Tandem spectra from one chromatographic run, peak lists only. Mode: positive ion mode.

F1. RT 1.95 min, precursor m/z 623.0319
{623.0316[100], 540.0038[92], 477.9847[33], 558.0154[30], 475.9895[21], 393.9641[20], 455.9827[19], 413.9700[14], 415.9667[13], 331.9431[12], 541.0058[11], 351.9507[8], 289.9300[6], 457.9780[5]}

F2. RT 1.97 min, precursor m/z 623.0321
{623.0316[100], 540.0040[97], 477.9849[35], 558.0142[33], 475.9903[23], 393.9633[22], 455.9830[19], 415.9663[14], 413.9709[13], 331.9423[13], 541.0064[10], 351.9501[8], 289.9291[7], 457.9779[6]}

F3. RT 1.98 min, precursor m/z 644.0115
{644.0121[100], 602.0200[38], 310.9753[5]}

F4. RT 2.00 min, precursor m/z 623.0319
{540.0036[100], 623.0316[99], 477.9852[39], 558.0152[33], 393.9634[23], 475.9889[21], 455.9829[20], 331.9429[15], 415.9660[13], 413.9688[13], 541.0056[11], 351.9505[9], 289.9291[7], 457.9776[7]}

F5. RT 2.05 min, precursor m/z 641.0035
{602.0207[100], 603.0258[13], 641.0086[12]}

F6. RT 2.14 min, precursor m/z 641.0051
{602.0211[100], 603.0380[15]}

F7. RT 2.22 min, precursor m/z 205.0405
{147.0293[100], 205.0384[15], 129.0160[10], 130.0000[10], 120.0145[8], 148.0137[8], 132.0172[7], 160.0415[4], 92.0184[4]}

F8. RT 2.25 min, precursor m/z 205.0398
{147.0287[100], 205.0405[32], 132.0155[11], 148.0114[11], 130.0009[11], 129.0133[7], 148.0320[5], 159.0377[5], 120.0144[4]}

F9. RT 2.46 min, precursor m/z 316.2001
{102.0585[100], 123.0880[28], 316.1990[15], 128.0770[13], 115.0068[12], 103.0625[11], 124.0897[11], 84.0432[7], 164.9944[5], 122.0730[5], 133.0208[5], 165.0309[5], 181.0600[4], 81.0303[4]}

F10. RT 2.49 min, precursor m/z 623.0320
{623.0314[100], 540.0042[92], 477.9854[34], 558.0144[30], 393.9631[21], 475.9902[20], 455.9820[17], 413.9701[12], 415.9658[12], 541.0086[10], 331.9425[10], 351.9511[9], 289.9295[7], 457.9775[6]}

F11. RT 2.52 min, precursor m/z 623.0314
{623.0317[100], 540.0035[99], 477.9841[35], 558.0153[31], 475.9889[23], 393.9623[22], 455.9821[18], 413.9698[14], 331.9434[12], 415.9659[12], 541.0063[10], 351.9506[9], 289.9301[8], 373.9564[6]}

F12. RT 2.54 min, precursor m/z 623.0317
{623.0315[100], 540.0037[89], 477.9847[36], 558.0159[29], 475.9886[21], 393.9628[21], 455.9829[18], 415.9660[15], 331.9428[13], 413.9690[12], 541.0061[11], 351.9507[9], 289.9293[6], 457.9770[5]}

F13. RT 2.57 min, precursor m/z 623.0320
{623.0320[100], 540.0035[91], 477.9850[33], 558.0145[31], 393.9626[23], 475.9908[22], 455.9823[18], 413.9698[13], 415.9649[13], 331.9433[13], 541.0061[10], 351.9502[9], 289.9299[7], 457.9788[6]}

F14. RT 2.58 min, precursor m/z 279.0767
{124.0572[100], 108.0127[59], 204.0234[57], 155.9857[49], 186.0112[29], 92.0148[22], 213.0941[20], 279.0768[14], 122.0420[9], 125.0606[7], 109.0151[4], 123.0494[4], 95.0262[4], 156.9891[4]}

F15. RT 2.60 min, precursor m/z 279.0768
{124.0573[100], 108.0123[59], 204.0229[51], 155.9860[36], 92.0148[26], 186.0105[21], 213.0931[19], 279.0759[9], 122.0411[7], 95.0262[5], 125.0417[5], 125.0602[5], 109.0156[4], 110.0278[4]}

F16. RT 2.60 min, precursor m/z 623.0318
{623.0316[100], 540.0035[81], 477.9855[32], 558.0143[27], 475.9894[17], 393.9635[16], 455.9820[15], 415.9651[10], 413.9696[10], 331.9431[10], 541.0062[9], 351.9504[7], 289.9311[5], 457.9790[5]}

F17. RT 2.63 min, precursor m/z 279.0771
{124.0573[100], 108.0126[62], 204.0235[51], 155.9861[43], 92.0151[26], 186.0107[25], 213.0937[22], 279.0775[10], 122.0418[8], 95.0261[6], 125.0602[6], 109.0160[4], 156.9897[3], 93.0204[3]}

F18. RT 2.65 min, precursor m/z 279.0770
{124.0572[100], 108.0128[73], 204.0239[46], 155.9857[39], 92.0149[37], 186.0105[25], 120.0509[25], 213.0956[15], 122.0425[11], 279.0754[9], 125.0408[7], 125.0582[6], 123.0479[4], 109.0140[4]}

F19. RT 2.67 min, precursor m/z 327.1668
{327.1672[100], 325.1544[13], 189.0695[3], 107.0541[2], 181.0686[2], 95.0524[2]}

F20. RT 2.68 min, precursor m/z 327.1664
{327.1674[100], 325.1537[38], 135.0537[6], 159.0602[5], 259.0635[4], 123.0130[4], 163.0150[4], 167.0861[4], 175.0324[4], 213.0112[4], 137.0328[4], 177.0785[4], 131.0541[4]}

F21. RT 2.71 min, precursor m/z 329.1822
{329.1819[100], 327.1664[15], 81.0348[2], 98.9472[2], 159.0594[2], 137.0316[2]}

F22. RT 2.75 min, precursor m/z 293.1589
{293.1593[100], 162.0297[32], 227.1004[24], 259.1305[11], 199.1009[8], 149.0701[7], 159.0551[7], 144.0166[7], 200.0924[6], 235.0029[6], 120.0558[6], 275.1494[6], 276.1544[6], 163.0539[6]}

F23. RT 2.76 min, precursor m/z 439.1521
{439.1507[100], 437.2308[31], 140.0423[3], 147.0164[3], 221.1757[3], 114.0970[3], 225.0934[2], 139.0161[2], 121.0702[2], 152.9947[2], 209.0628[2], 133.0715[2], 137.0301[2], 387.9101[2]}

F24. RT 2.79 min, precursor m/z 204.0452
{162.0301[100], 144.0175[40], 116.0182[17], 163.0325[7], 89.0041[5]}

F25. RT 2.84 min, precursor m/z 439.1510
{439.1523[100], 184.0513[23], 366.1168[13], 293.0872[4], 437.2078[4], 124.9702[4], 207.0511[4], 167.0449[3], 204.0413[3], 159.0021[3], 387.9104[3], 288.0878[3], 291.1085[3], 437.1242[3]}

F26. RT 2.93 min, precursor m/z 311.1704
{311.1710[100], 120.0503[13], 309.1519[6], 143.0590[4], 207.1160[3], 135.0511[3], 136.0521[2], 103.0210[2], 157.0742[2], 166.0614[2], 167.0466[2], 91.0253[2], 188.9965[2]}

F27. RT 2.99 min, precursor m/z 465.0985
{303.0385[100], 184.0500[26], 304.0424[18], 96.9943[5], 127.0093[5], 305.0413[5], 152.9939[4], 463.1913[4], 273.0427[4], 200.9969[3], 229.0252[3]}

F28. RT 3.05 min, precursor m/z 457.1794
{455.2200[100], 277.1619[37], 179.0461[19], 120.0491[15], 116.0383[15], 386.1807[14], 165.0662[14], 243.1237[13]}

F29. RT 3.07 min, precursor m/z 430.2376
{216.1035[100], 159.0400[34], 123.0868[20], 217.1080[13], 115.0097[11], 430.2365[7], 99.0106[7], 303.0399[5], 242.1227[4], 102.0579[4]}

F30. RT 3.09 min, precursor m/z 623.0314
{623.0313[100], 540.0032[87], 477.9846[33], 558.0146[30], 475.9890[20], 393.9624[20], 455.9818[17], 413.9705[11], 541.0063[11], 415.9645[10], 331.9429[9], 351.9497[7], 457.9786[6], 289.9295[5]}

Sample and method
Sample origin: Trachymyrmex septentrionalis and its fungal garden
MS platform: impact HD
Chamber: top
Extract: dichloromethane:methanol 2:1
Material: fungus garden
Latitude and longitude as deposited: 34.69 N, 78.62 W
Title: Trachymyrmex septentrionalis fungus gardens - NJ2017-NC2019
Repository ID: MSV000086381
